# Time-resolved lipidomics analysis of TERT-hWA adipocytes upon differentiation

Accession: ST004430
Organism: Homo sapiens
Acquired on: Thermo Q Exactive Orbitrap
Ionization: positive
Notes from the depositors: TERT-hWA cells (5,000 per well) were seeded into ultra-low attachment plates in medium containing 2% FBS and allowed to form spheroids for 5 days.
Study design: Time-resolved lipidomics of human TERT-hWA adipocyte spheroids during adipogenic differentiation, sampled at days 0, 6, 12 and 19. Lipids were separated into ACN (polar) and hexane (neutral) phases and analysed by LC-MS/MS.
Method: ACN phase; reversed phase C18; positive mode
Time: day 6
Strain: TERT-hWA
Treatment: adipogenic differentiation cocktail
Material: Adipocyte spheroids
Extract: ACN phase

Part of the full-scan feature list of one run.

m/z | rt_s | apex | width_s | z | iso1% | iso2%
845.7994 | 1412 | 4.5e4 | 42 | - | - | -
297.2791 | 1415 | 5.7e4 | 58 | - | - | -
348.2021 | 1415 | 5.1e4 | 101 | - | - | -
273.1390 | 1415 | 4.8e4 | 69 | - | - | -
635.8799 | 1417 | 5.7e4 | 21 | - | - | -
286.1652 | 1417 | 4.9e4 | 56 | - | - | -
336.2384 | 1417 | 4.7e4 | 27 | - | - | -
562.5205 | 1420 | 5.9e4 | 37 | - | - | -
402.3583 | 1420 | 5.2e4 | 104 | - | - | -
429.3195 | 1420 | 5.2e4 | 58 | - | - | -
462.1471 | 1423 | 6.8e4 | 173 | - | - | -
628.1941 | 1423 | 4.9e4 | 37 | - | - | -
291.1569 | 1423 | 4.8e4 | 19 | - | - | -
291.1937 | 1423 | 4.5e4 | 21 | - | - | -
420.2601 | 1425 | 5.6e4 | 85 | - | - | -
263.0818 | 1425 | 4.6e4 | 19 | - | - | -
385.2927 | 1428 | 5.1e4 | 19 | - | - | -
585.4775 | 1428 | 5.0e4 | 37 | - | - | -
407.2794 | 1428 | 4.1e4 | 27 | - | - | -
353.1939 | 1431 | 5.7e4 | 127 | - | - | -
421.8889 | 1431 | 5.2e4 | 96 | - | - | -
263.1254 | 1431 | 4.2e4 | 19 | - | - | -
560.4238 | 1433 | 6.0e4 | 24 | - | - | -
295.1899 | 1433 | 5.3e4 | 24 | - | - | -
258.2068 | 1433 | 5.2e4 | 69 | - | - | -
538.8005 | 1433 | 4.8e4 | 13 | - | - | -
392.2288 | 1433 | 4.8e4 | 61 | - | - | -
604.7905 | 1433 | 4.3e4 | 29 | - | - | -
387.1360 | 1433 | 4.3e4 | 21 | - | - | -
441.2106 | 1436 | 5.8e4 | 61 | - | - | -
309.2838 | 1439 | 6.1e4 | 149 | - | - | -
329.2303 | 1439 | 4.9e4 | 58 | - | - | -
339.1785 | 1439 | 4.9e4 | 61 | - | - | -
303.9852 | 1441 | 5.6e4 | 34 | - | - | -
638.6568 | 1441 | 4.7e4 | 48 | - | - | -
427.8471 | 1444 | 5.9e4 | 146 | - | - | -
300.1137 | 1444 | 5.6e4 | 79 | - | - | -
974.8142 | 1444 | 5.2e4 | 77 | - | - | -
341.2669 | 1444 | 5.1e4 | 37 | - | - | -
276.1447 | 1444 | 4.7e4 | 32 | - | - | -
777.8133 | 1447 | 7.0e4 | 757 | - | - | -
380.2284 | 1447 | 5.3e4 | 48 | - | - | -
359.8592 | 1449 | 5.0e4 | 21 | - | - | -
307.1520 | 1449 | 4.6e4 | 34 | - | - | -
531.4778 | 1449 | 4.0e4 | 19 | - | - | -
422.3268 | 1452 | 1.5e5 | 881 | - | - | -
682.8069 | 1452 | 1.3e5 | 903 | - | - | -
684.8040 | 1452 | 8.3e4 | 908 | - | - | -
305.2453 | 1452 | 7.7e4 | 813 | - | - | -
820.7794 | 1454 | 4.3e4 | 16 | - | - | -
651.8674 | 1457 | 1.1e5 | 906 | - | - | -
253.1205 | 1457 | 4.4e4 | 13 | - | - | -
273.1390 | 1460 | 5.7e4 | 19 | - | - | -
845.8002 | 1460 | 4.8e4 | 19 | - | - | -
374.3268 | 1462 | 5.0e4 | 61 | - | - | -
330.1913 | 1462 | 5.0e4 | 34 | - | - | -
310.9131 | 1465 | 5.7e4 | 61 | - | - | -
665.4609 | 1465 | 5.1e4 | 24 | - | - | -
381.3412 | 1465 | 5.0e4 | 16 | - | - | -
336.2382 | 1465 | 4.5e4 | 21 | - | - | -
606.7878 | 1468 | 4.7e4 | 19 | - | - | -
268.1991 | 1468 | 4.6e4 | 34 | - | - | -
257.2113 | 1468 | 4.5e4 | 34 | - | - | -
367.2100 | 1468 | 4.4e4 | 34 | - | - | -
641.8385 | 1470 | 9.2e4 | 927 | - | - | -
301.1632 | 1470 | 5.4e4 | 194 | - | - | -
538.1460 | 1470 | 5.3e4 | 119 | - | - | -
332.9156 | 1470 | 4.7e4 | 37 | - | - | -
585.4770 | 1473 | 4.9e4 | 40 | - | - | -
514.8763 | 1473 | 4.9e4 | 42 | - | - | -
456.2303 | 1476 | 6.2e4 | 401 | - | - | -
556.9441 | 1476 | 5.6e4 | 172 | - | - | -
353.2300 | 1476 | 5.4e4 | 29 | - | - | -
830.8078 | 1476 | 5.3e4 | 34 | - | - | -
257.1748 | 1476 | 4.9e4 | 37 | - | - | -
560.4237 | 1476 | 4.7e4 | 16 | - | - | -
563.3707 | 1478 | 5.4e4 | 74 | - | - | -
252.0506 | 1478 | 4.9e4 | 40 | - | - | -
548.8290 | 1481 | 1.2e5 | 972 | - | - | -
563.8223 | 1481 | 4.5e4 | 45 | - | - | -
594.6026 | 1481 | 4.1e4 | 16 | - | - | -
538.8003 | 1484 | 6.7e4 | 66 | - | - | -
402.3581 | 1484 | 5.7e4 | 114 | - | - | -
319.2844 | 1484 | 5.5e4 | 61 | - | - | -
635.8794 | 1484 | 5.0e4 | 32 | - | - | -
355.2818 | 1486 | 7.6e4 | 747 | - | - | -
488.9562 | 1486 | 7.3e4 | 579 | - | - | -
571.4360 | 1486 | 5.2e4 | 170 | - | - | -
820.7796 | 1486 | 5.2e4 | 32 | - | - | -
369.2975 | 1486 | 4.7e4 | 93 | - | - | -
284.2222 | 1486 | 4.7e4 | 19 | - | - | -
329.2304 | 1489 | 5.0e4 | 56 | - | - | -
253.1050 | 1492 | 5.7e4 | 154 | - | - | -
328.2484 | 1494 | 6.1e4 | 143 | - | - | -
427.2460 | 1494 | 5.1e4 | 48 | - | - | -
371.8849 | 1494 | 4.7e4 | 16 | - | - | -
355.1731 | 1497 | 5.7e4 | 104 | - | - | -
295.9426 | 1499 | 5.3e4 | 34 | - | - | -
601.4721 | 1499 | 4.9e4 | 16 | - | - | -
322.2954 | 1499 | 4.8e4 | 29 | - | - | -
363.9301 | 1502 | 1.1e5 | 890 | - | - | -
371.1013 | 1502 | 4.9e4 | 29 | - | - | -
279.1939 | 1505 | 4.8e4 | 24 | - | - | -
258.2068 | 1507 | 5.7e4 | 56 | - | - | -
263.0818 | 1507 | 4.3e4 | 13 | - | - | -
377.2689 | 1510 | 6.3e4 | 106 | - | - | -
297.2791 | 1510 | 6.0e4 | 64 | - | - | -
762.8207 | 1510 | 5.6e4 | 48 | - | - | -
399.1784 | 1510 | 5.2e4 | 34 | - | - | -
344.0350 | 1513 | 5.8e4 | 345 | - | - | -
498.4005 | 1513 | 4.9e4 | 42 | - | - | -
277.1779 | 1515 | 7.1e4 | 1030 | - | - | -
349.2372 | 1515 | 5.3e4 | 56 | - | - | -
357.2038 | 1515 | 5.3e4 | 119 | - | - | -
560.4235 | 1515 | 4.8e4 | 19 | - | - | -
341.2668 | 1518 | 4.6e4 | 34 | - | - | -
702.5368 | 1521 | 6.2e4 | 101 | - | - | -
300.1136 | 1521 | 5.3e4 | 35 | - | - | -
427.2461 | 1521 | 4.3e4 | 11 | - | - | -
601.4721 | 1523 | 5.4e4 | 88 | - | - | -
665.4611 | 1523 | 5.3e4 | 61 | - | - | -
301.9883 | 1523 | 4.9e4 | 45 | - | - | -
371.8850 | 1523 | 4.7e4 | 13 | - | - | -
280.1755 | 1523 | 4.0e4 | 24 | - | - | -
257.2114 | 1526 | 5.4e4 | 64 | - | - | -
406.2806 | 1526 | 4.9e4 | 40 | - | - | -
392.2287 | 1529 | 5.5e4 | 82 | - | - | -
304.2124 | 1529 | 5.0e4 | 35 | - | - | -
312.3628 | 1531 | 5.4e4 | 27 | - | - | -
334.3317 | 1534 | 4.6e4 | 29 | - | - | -
429.3192 | 1537 | 5.5e4 | 61 | - | - | -
555.1770 | 1537 | 5.2e4 | 167 | - | - | -
322.2956 | 1537 | 4.7e4 | 56 | - | - | -
536.8034 | 1539 | 5.5e4 | 130 | - | - | -
378.3213 | 1539 | 4.7e4 | 27 | - | - | -
331.2235 | 1542 | 1.0e5 | 1071 | - | - | -
538.8004 | 1545 | 5.4e4 | 32 | - | - | -
267.2686 | 1545 | 4.9e4 | 37 | - | - | -
297.2056 | 1545 | 4.1e4 | 40 | - | - | -
495.8343 | 1547 | 6.5e4 | 186 | - | - | -
556.9441 | 1547 | 4.8e4 | 19 | - | - | -
344.1856 | 1547 | 4.7e4 | 21 | - | - | -
387.1361 | 1547 | 4.3e4 | 19 | - | - | -
310.2005 | 1550 | 7.1e4 | 332 | - | - | -
291.1568 | 1553 | 6.1e4 | 74 | - | - | -
563.8222 | 1553 | 5.6e4 | 29 | - | - | -
349.2370 | 1553 | 4.8e4 | 19 | - | - | -
672.5261 | 1555 | 6.7e4 | 85 | - | - | -
252.0506 | 1555 | 5.7e4 | 61 | - | - | -
568.3250 | 1555 | 4.4e4 | 37 | - | - | -
420.9686 | 1558 | 8.4e4 | 629 | - | - | -
372.1365 | 1558 | 5.8e4 | 37 | - | - | -
371.1012 | 1558 | 5.2e4 | 51 | - | - | -
594.6023 | 1558 | 4.5e4 | 29 | - | - | -
659.5137 | 1558 | 4.3e4 | 16 | - | - | -
339.2888 | 1558 | 4.3e4 | 21 | - | - | -
381.3410 | 1561 | 5.8e4 | 19 | - | - | -
325.2210 | 1561 | 5.1e4 | 37 | - | - | -
560.4237 | 1561 | 4.9e4 | 21 | - | - | -
670.8380 | 1569 | 5.7e4 | 130 | - | - | -
536.8036 | 1571 | 5.5e4 | 56 | - | - | -
336.2381 | 1571 | 5.4e4 | 19 | - | - | -
301.9884 | 1571 | 4.9e4 | 37 | - | - | -
427.2462 | 1571 | 4.4e4 | 40 | - | - | -
348.2021 | 1574 | 6.1e4 | 178 | - | - | -
371.8849 | 1574 | 5.8e4 | 16 | - | - | -
513.3717 | 1577 | 7.3e4 | 988 | - | - | -
257.1748 | 1579 | 5.1e4 | 59 | - | - | -
297.2056 | 1579 | 4.9e4 | 26 | - | - | -
280.1756 | 1582 | 5.2e4 | 19 | - | - | -
311.2948 | 1582 | 4.7e4 | 32 | - | - | -
300.2537 | 1585 | 5.3e4 | 93 | - | - | -
441.2106 | 1587 | 6.7e4 | 183 | - | - | -
680.8670 | 1587 | 6.4e4 | 170 | - | - | -
324.2748 | 1590 | 1.4e5 | 817 | - | - | -
283.2261 | 1590 | 8.9e4 | 1116 | - | - | -
258.2068 | 1590 | 5.9e4 | 45 | - | - | -
456.2302 | 1590 | 5.4e4 | 45 | - | - | -
274.1714 | 1590 | 5.0e4 | 42 | - | - | -
305.1721 | 1592 | 5.3e4 | 40 | - | - | -
279.1941 | 1592 | 4.8e4 | 32 | - | - | -
287.1477 | 1592 | 4.5e4 | 34 | - | - | -
378.3213 | 1595 | 5.7e4 | 32 | - | - | -
290.9525 | 1595 | 5.3e4 | 34 | - | - | -
328.2484 | 1595 | 5.3e4 | 29 | - | - | -
638.6569 | 1595 | 5.2e4 | 119 | - | - | -
344.1858 | 1595 | 4.7e4 | 21 | - | - | -
344.1048 | 1598 | 1.2e5 | 1261 | - | - | -
626.2126 | 1598 | 6.1e4 | 462 | - | - | -
268.2122 | 1600 | 1.2e5 | 1062 | - | - | -
261.1312 | 1600 | 6.0e4 | 832 | - | - | -
312.3629 | 1600 | 4.6e4 | 32 | - | - | -
261.2428 | 1603 | 1.4e5 | 719 | - | - | -
323.1469 | 1606 | 1.2e5 | 766 | - | - | -
284.2667 | 1606 | 1.1e5 | 916 | - | - | -
273.1390 | 1606 | 5.7e4 | 143 | - | - | -
688.2007 | 1606 | 4.5e4 | 29 | - | - | -
255.1958 | 1608 | 1.4e5 | 865 | - | - | -
334.3317 | 1608 | 4.9e4 | 16 | - | - | -
665.4613 | 1611 | 7.7e4 | 366 | - | - | -
774.2740 | 1611 | 6.7e4 | 239 | - | - | -
290.2773 | 1611 | 6.0e4 | 74 | - | - | -
560.4235 | 1611 | 5.4e4 | 26 | - | - | -
256.2637 | 1614 | 1.3e5 | 809 | - | - | -
480.1585 | 1614 | 8.5e4 | 782 | - | - | -
329.2111 | 1614 | 5.5e4 | 13 | - | - | -
400.8280 | 1616 | 8.4e4 | 621 | - | - | -
531.4778 | 1616 | 8.0e4 | 360 | - | - | -
300.1809 | 1616 | 6.2e4 | 292 | - | - | -
353.1940 | 1616 | 5.5e4 | 77 | - | - | -
585.4767 | 1616 | 5.4e4 | 130 | - | - | -
468.8725 | 1616 | 5.0e4 | 19 | - | - | -
538.8003 | 1616 | 4.9e4 | 32 | - | - | -
270.2794 | 1619 | 1.2e5 | 921 | - | - | -
276.1808 | 1619 | 8.1e4 | 782 | - | - | -
495.8344 | 1619 | 6.5e4 | 352 | - | - | -
276.2619 | 1619 | 6.1e4 | 63 | - | - | -
311.2947 | 1619 | 5.9e4 | 34 | - | - | -
330.2640 | 1619 | 5.5e4 | 289 | - | - | -
666.6881 | 1619 | 5.4e4 | 32 | - | - | -
553.1983 | 1622 | 8.5e4 | 660 | - | - | -
291.8717 | 1622 | 7.0e4 | 101 | - | - | -
319.2845 | 1622 | 5.9e4 | 307 | - | - | -
305.1720 | 1624 | 5.5e4 | 18 | - | - | -
519.3603 | 1624 | 4.6e4 | 26 | - | - | -
399.2002 | 1627 | 7.8e4 | 690 | - | - | -
311.2205 | 1627 | 7.6e4 | 838 | - | - | -
279.1209 | 1627 | 7.3e4 | 897 | - | - | -
594.6023 | 1627 | 6.5e4 | 95 | - | - | -
299.1850 | 1627 | 5.2e4 | 48 | - | - | -
257.1902 | 1630 | 1.4e5 | 477 | - | - | -
336.2020 | 1630 | 1.3e5 | 525 | - | - | -
252.1889 | 1630 | 1.1e5 | 830 | - | - | -
379.2530 | 1630 | 8.8e4 | 525 | - | - | -
293.2099 | 1630 | 7.7e4 | 849 | - | - | -
334.8373 | 1630 | 6.8e4 | 114 | - | - | -
405.2640 | 1630 | 6.4e4 | 34 | - | - | -
253.1207 | 1630 | 5.9e4 | 19 | - | - | -
659.5143 | 1630 | 5.4e4 | 26 | - | - | -
555.4663 | 1630 | 5.2e4 | 74 | - | - | -
278.1602 | 1630 | 5.2e4 | 58 | - | - | -
378.2127 | 1632 | 1.4e5 | 660 | - | - | -
613.1837 | 1632 | 7.2e4 | 514 | - | - | -
476.4190 | 1632 | 6.5e4 | 98 | - | - | -
284.2222 | 1632 | 5.5e4 | 53 | - | - | -
291.1937 | 1632 | 5.4e4 | 45 | - | - | -
279.1433 | 1632 | 4.9e4 | 24 | - | - | -
263.1634 | 1632 | 4.9e4 | 45 | - | - | -
351.3303 | 1635 | 9.5e4 | 889 | - | - | -
538.1460 | 1635 | 6.5e4 | 180 | - | - | -
765.5783 | 1637 | 1.2e5 | 514 | - | - | -
352.2338 | 1637 | 6.8e4 | 620 | - | - | -
638.6566 | 1637 | 6.1e4 | 146 | - | - | -
258.2068 | 1637 | 5.6e4 | 42 | - | - | -
353.2301 | 1637 | 5.0e4 | 95 | - | - | -
320.8716 | 1640 | 1.0e5 | 236 | - | - | -
281.2109 | 1640 | 6.8e4 | 138 | - | - | -
391.2582 | 1640 | 6.7e4 | 591 | - | - | -
280.1756 | 1640 | 5.6e4 | 45 | - | - | -
646.4599 | 1640 | 5.5e4 | 42 | - | - | -
308.1708 | 1640 | 5.4e4 | 13 | - | - | -
666.6876 | 1640 | 4.5e4 | 21 | - | - | -
264.9101 | 1643 | 7.9e4 | 215 | - | - | -
332.8401 | 1643 | 6.6e4 | 151 | - | - | -
279.1943 | 1643 | 5.9e4 | 101 | - | - | -
378.3212 | 1643 | 4.6e4 | 18 | - | - | -
260.1860 | 1645 | 1.5e5 | 719 | - | - | -
289.9318 | 1645 | 1.3e5 | 286 | - | - | -
453.3985 | 1645 | 1.0e5 | 727 | - | - | -
427.8470 | 1645 | 8.1e4 | 408 | - | - | -
302.1590 | 1645 | 5.4e4 | 26 | - | - | -
513.4197 | 1648 | 9.1e4 | 631 | - | - | -
286.2016 | 1648 | 8.5e4 | 900 | - | - | -
316.2120 | 1648 | 6.4e4 | 262 | - | - | -
327.3819 | 1648 | 6.3e4 | 207 | - | - | -
415.8777 | 1648 | 4.5e4 | 26 | - | - | -
296.2073 | 1648 | 4.4e4 | 18 | - | - | -
281.1363 | 1651 | 9.6e4 | 774 | - | - | -
257.2114 | 1651 | 6.0e4 | 116 | - | - | -
374.2176 | 1651 | 5.4e4 | 32 | - | - | -
389.1124 | 1651 | 5.1e4 | 37 | - | - | -
330.1913 | 1651 | 4.9e4 | 45 | - | - | -
389.3464 | 1653 | 7.8e4 | 623 | - | - | -
295.1899 | 1653 | 6.6e4 | 403 | - | - | -
351.1782 | 1653 | 6.2e4 | 480 | - | - | -
672.5260 | 1653 | 5.7e4 | 50 | - | - | -
371.1013 | 1653 | 4.5e4 | 16 | - | - | -
281.1652 | 1656 | 1.3e5 | 530 | - | - | -
320.2070 | 1656 | 1.0e5 | 626 | - | - | -
456.8473 | 1656 | 7.5e4 | 267 | - | - | -
276.1446 | 1656 | 6.8e4 | 270 | - | - | -
493.4451 | 1656 | 5.9e4 | 55 | - | - | -
344.0350 | 1656 | 5.5e4 | 116 | - | - | -
367.2101 | 1656 | 5.5e4 | 159 | - | - | -
291.1567 | 1656 | 5.5e4 | 90 | - | - | -
325.2924 | 1656 | 5.2e4 | 24 | - | - | -
388.8593 | 1658 | 7.8e4 | 140 | - | - | -
315.1499 | 1661 | 8.1e4 | 719 | - | - | -
321.2056 | 1661 | 7.0e4 | 623 | - | - | -
330.2641 | 1661 | 6.5e4 | 180 | - | - | -
391.3111 | 1661 | 5.7e4 | 387 | - | - | -
322.2956 | 1661 | 5.5e4 | 90 | - | - | -
329.2107 | 1661 | 5.0e4 | 42 | - | - | -
418.2439 | 1661 | 4.8e4 | 58 | - | - | -
524.3962 | 1661 | 4.7e4 | 16 | - | - | -
277.1418 | 1664 | 1.2e5 | 650 | - | - | -
332.8972 | 1664 | 7.8e4 | 363 | - | - | -
341.0938 | 1664 | 7.3e4 | 527 | - | - | -
350.2180 | 1664 | 5.3e4 | 34 | - | - | -
269.0745 | 1664 | 5.2e4 | 63 | - | - | -
644.4952 | 1666 | 1.1e5 | 777 | - | - | -
498.4006 | 1666 | 6.7e4 | 154 | - | - | -
287.9618 | 1669 | 1.0e5 | 432 | - | - | -
316.1753 | 1669 | 8.6e4 | 512 | - | - | -
448.3509 | 1669 | 7.7e4 | 546 | - | - | -
380.2283 | 1669 | 7.7e4 | 204 | - | - | -
407.2795 | 1669 | 7.1e4 | 392 | - | - | -
268.1991 | 1669 | 6.2e4 | 116 | - | - | -
301.9883 | 1669 | 5.4e4 | 29 | - | - | -
291.1946 | 1669 | 5.2e4 | 19 | - | - | -
338.3419 | 1669 | 4.8e4 | 19 | - | - | -
288.1807 | 1672 | 1.2e5 | 1137 | - | - | -
347.8904 | 1672 | 8.9e4 | 191 | - | - | -
386.9190 | 1672 | 7.3e4 | 222 | - | - | -
702.5370 | 1672 | 7.2e4 | 334 | - | - | -
304.2123 | 1672 | 6.8e4 | 196 | - | - | -
292.1757 | 1672 | 5.5e4 | 27 | - | - | -
305.1720 | 1672 | 4.6e4 | 11 | - | - | -
356.2794 | 1674 | 1.5e5 | 681 | - | - | -
527.4355 | 1674 | 1.4e5 | 857 | - | - | -
392.2287 | 1674 | 8.0e4 | 387 | - | - | -
524.8346 | 1674 | 6.5e4 | 238 | - | - | -
297.2056 | 1674 | 6.0e4 | 74 | - | - | -
460.3063 | 1674 | 5.5e4 | 100 | - | - | -
546.3436 | 1677 | 1.5e5 | 557 | - | - | -
541.4511 | 1677 | 7.9e4 | 700 | - | - | -
322.8686 | 1677 | 7.4e4 | 154 | - | - | -
256.1623 | 1677 | 6.0e4 | 63 | - | - | -
307.3041 | 1677 | 5.7e4 | 114 | - | - | -
468.8725 | 1680 | 6.0e4 | 45 | - | - | -
251.2006 | 1682 | 1.2e5 | 753 | - | - | -
260.1940 | 1682 | 1.0e5 | 634 | - | - | -
415.8779 | 1682 | 5.4e4 | 32 | - | - | -
260.1496 | 1685 | 1.1e5 | 636 | - | - | -
615.4880 | 1685 | 9.0e4 | 777 | - | - | -
355.2822 | 1685 | 7.2e4 | 34 | - | - | -
374.3269 | 1685 | 6.8e4 | 371 | - | - | -
366.2642 | 1688 | 1.2e5 | 650 | - | - | -
359.8592 | 1688 | 7.5e4 | 363 | - | - | -
420.2600 | 1688 | 7.3e4 | 469 | - | - | -
349.2372 | 1688 | 6.9e4 | 281 | - | - | -
646.4599 | 1688 | 5.9e4 | 72 | - | - | -
367.2103 | 1688 | 4.8e4 | 50 | - | - | -
336.2383 | 1690 | 5.7e4 | 111 | - | - | -
335.2214 | 1693 | 1.6e5 | 652 | - | - | -
483.8654 | 1693 | 5.3e4 | 24 | - | - | -
586.4535 | 1693 | 5.2e4 | 29 | - | - | -
433.3317 | 1696 | 1.2e5 | 596 | - | - | -
309.2275 | 1696 | 1.2e5 | 1111 | - | - | -
290.1601 | 1696 | 1.1e5 | 610 | - | - | -
274.1885 | 1696 | 8.1e4 | 679 | - | - | -
463.1316 | 1696 | 6.3e4 | 122 | - | - | -
327.3819 | 1696 | 5.2e4 | 16 | - | - | -
360.2015 | 1696 | 5.1e4 | 42 | - | - | -
307.1519 | 1696 | 4.9e4 | 53 | - | - | -
411.1727 | 1698 | 1.2e5 | 626 | - | - | -
601.4720 | 1698 | 5.9e4 | 185 | - | - | -
391.3058 | 1698 | 5.1e4 | 27 | - | - | -
269.1749 | 1701 | 1.2e5 | 817 | - | - | -
470.2463 | 1701 | 1.1e5 | 557 | - | - | -
371.1012 | 1701 | 6.0e4 | 40 | - | - | -
303.2896 | 1704 | 8.7e4 | 758 | - | - | -
400.2974 | 1704 | 8.5e4 | 557 | - | - | -
369.2974 | 1704 | 6.2e4 | 16 | - | - | -
402.3581 | 1704 | 6.0e4 | 151 | - | - | -
284.3314 | 1704 | 5.5e4 | 29 | - | - | -
405.2642 | 1704 | 5.4e4 | 40 | - | - | -
334.3317 | 1704 | 5.1e4 | 34 | - | - | -
658.5108 | 1706 | 1.4e5 | 732 | - | - | -
302.1965 | 1706 | 1.2e5 | 1296 | - | - | -
313.2739 | 1706 | 1.1e5 | 732 | - | - | -
334.2951 | 1706 | 6.7e4 | 109 | - | - | -
353.2300 | 1706 | 5.7e4 | 50 | - | - | -
310.2229 | 1709 | 7.7e4 | 883 | - | - | -
330.1913 | 1709 | 5.7e4 | 16 | - | - | -
300.2538 | 1709 | 5.1e4 | 61 | - | - | -
291.1937 | 1709 | 5.0e4 | 21 | - | - | -
688.5215 | 1709 | 4.4e4 | 24 | - | - | -
295.1156 | 1712 | 1.2e5 | 623 | - | - | -
279.1802 | 1712 | 7.0e4 | 615 | - | - | -
281.2110 | 1712 | 6.5e4 | 24 | - | - | -
329.2110 | 1712 | 5.2e4 | 35 | - | - | -
262.0506 | 1714 | 1.5e5 | 355 | - | - | -
332.9993 | 1714 | 1.0e5 | 575 | - | - | -
626.2122 | 1714 | 7.0e4 | 310 | - | - | -
269.0746 | 1714 | 5.9e4 | 114 | - | - | -
323.1821 | 1714 | 5.5e4 | 61 | - | - | -
276.2618 | 1714 | 5.5e4 | 56 | - | - | -
284.2222 | 1714 | 5.3e4 | 19 | - | - | -
290.2773 | 1714 | 5.0e4 | 29 | - | - | -
